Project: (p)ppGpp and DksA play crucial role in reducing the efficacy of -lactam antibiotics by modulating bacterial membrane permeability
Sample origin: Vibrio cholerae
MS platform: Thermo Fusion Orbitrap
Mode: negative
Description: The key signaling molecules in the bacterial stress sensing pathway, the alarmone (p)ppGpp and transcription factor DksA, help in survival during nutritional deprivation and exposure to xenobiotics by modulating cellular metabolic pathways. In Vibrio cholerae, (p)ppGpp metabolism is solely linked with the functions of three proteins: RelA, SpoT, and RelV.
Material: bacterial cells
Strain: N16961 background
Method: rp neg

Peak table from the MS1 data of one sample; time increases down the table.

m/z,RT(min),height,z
262.8585,0.05,3.4e4,-
476.7760,0.05,3.2e4,-
159.8867,0.05,2.7e4,-
384.8461,0.05,2.4e4,-
300.8320,0.05,2.1e4,-
177.9130,0.14,4.0e3,-
608.8093,0.17,4.9e3,-
407.8263,0.17,4.6e3,-
292.8963,0.17,4.3e3,-
327.9070,0.17,4.0e3,-
439.8367,0.17,3.8e3,-
405.8641,0.20,3.9e3,-
171.1025,0.20,3.8e3,-
188.8614,0.23,6.5e3,-
147.9629,0.23,4.7e3,-
557.8115,0.23,4.3e3,-
410.8649,0.23,3.7e3,-
476.8295,0.23,3.6e3,-
264.8820,0.23,3.3e3,-
90.9927,0.26,1.7e4,-
223.9629,0.26,5.6e3,-
103.0035,0.26,5.3e3,-
530.7922,0.26,4.6e3,-
158.8466,0.26,4.0e3,-
342.8364,0.26,3.2e3,-
134.0471,0.29,3.2e4,-
456.8614,0.29,6.2e3,-
194.9886,0.29,4.9e3,-
330.8265,0.29,4.2e3,-
157.9311,0.29,3.3e3,-
88.0120,0.29,3.3e3,-
98.9066,0.32,6.5e3,-
384.8624,0.32,5.8e3,-
168.9489,0.32,4.8e3,-
201.1133,0.32,4.1e3,-
196.9439,0.32,4.0e3,-
308.8582,0.32,3.0e3,-
424.8674,0.32,2.8e3,-
474.8342,0.35,8.8e3,-
163.9135,0.35,8.1e3,-
150.9162,0.35,5.1e3,-
542.8220,0.35,4.6e3,-
184.9150,0.35,4.3e3,-
137.0355,0.35,4.2e3,-
91.0143,0.38,1.1e4,-
90.9334,0.38,6.4e3,-
234.7615,0.38,5.5e3,-
149.0243,0.38,5.4e3,-
159.9468,0.38,4.8e3,-
595.6637,0.38,4.8e3,-
263.8663,0.38,4.6e3,-
289.8906,0.38,4.5e3,-
159.8937,0.38,4.0e3,-
161.8939,0.38,3.1e3,-
260.9164,0.41,3.1e4,-
115.9205,0.41,1.9e4,-
228.9603,0.41,1.9e4,-
90.9931,0.41,1.8e4,-
102.9334,0.41,1.3e4,-
124.8944,0.41,8.9e3,-
232.7639,0.41,7.9e3,-
230.7663,0.41,6.1e3,-
289.8858,0.41,4.7e3,-
162.9825,0.41,4.6e3,-
142.9750,0.41,4.2e3,-
453.8212,0.41,4.2e3,-
460.8213,0.41,3.4e3,-
226.9093,0.44,3.0e4,-
209.9191,0.44,2.3e4,-
245.8949,0.44,2.1e4,-
309.8565,0.44,2.0e4,-
91.0144,0.44,1.5e4,-
221.9469,0.44,1.3e4,-
416.8469,0.44,1.0e4,-
182.9193,0.44,8.8e3,-
307.8906,0.44,8.6e3,-
311.8521,0.44,7.7e3,-
256.8934,0.44,7.6e3,-
323.8727,0.44,6.5e3,-
523.7743,0.44,6.4e3,-
98.9557,0.44,5.7e3,-
176.9980,0.44,5.4e3,-
152.9253,0.44,5.1e3,-
292.9091,0.44,5.0e3,-
304.8695,0.44,4.7e3,-
325.9013,0.44,4.6e3,-
241.8826,0.44,4.2e3,-
190.8883,0.44,3.7e3,-
257.9549,0.44,3.7e3,-
172.9578,0.44,3.2e3,-
148.9187,0.46,3.4e4,-
348.8595,0.46,2.0e4,-
205.9359,0.46,1.5e4,-
335.8911,0.46,1.5e4,-
262.9119,0.46,1.2e4,-
182.9000,0.46,1.0e4,-
143.9353,0.46,9.9e3,-
353.8961,0.46,9.4e3,-
257.8567,0.46,9.3e3,-
138.8600,0.46,7.5e3,-
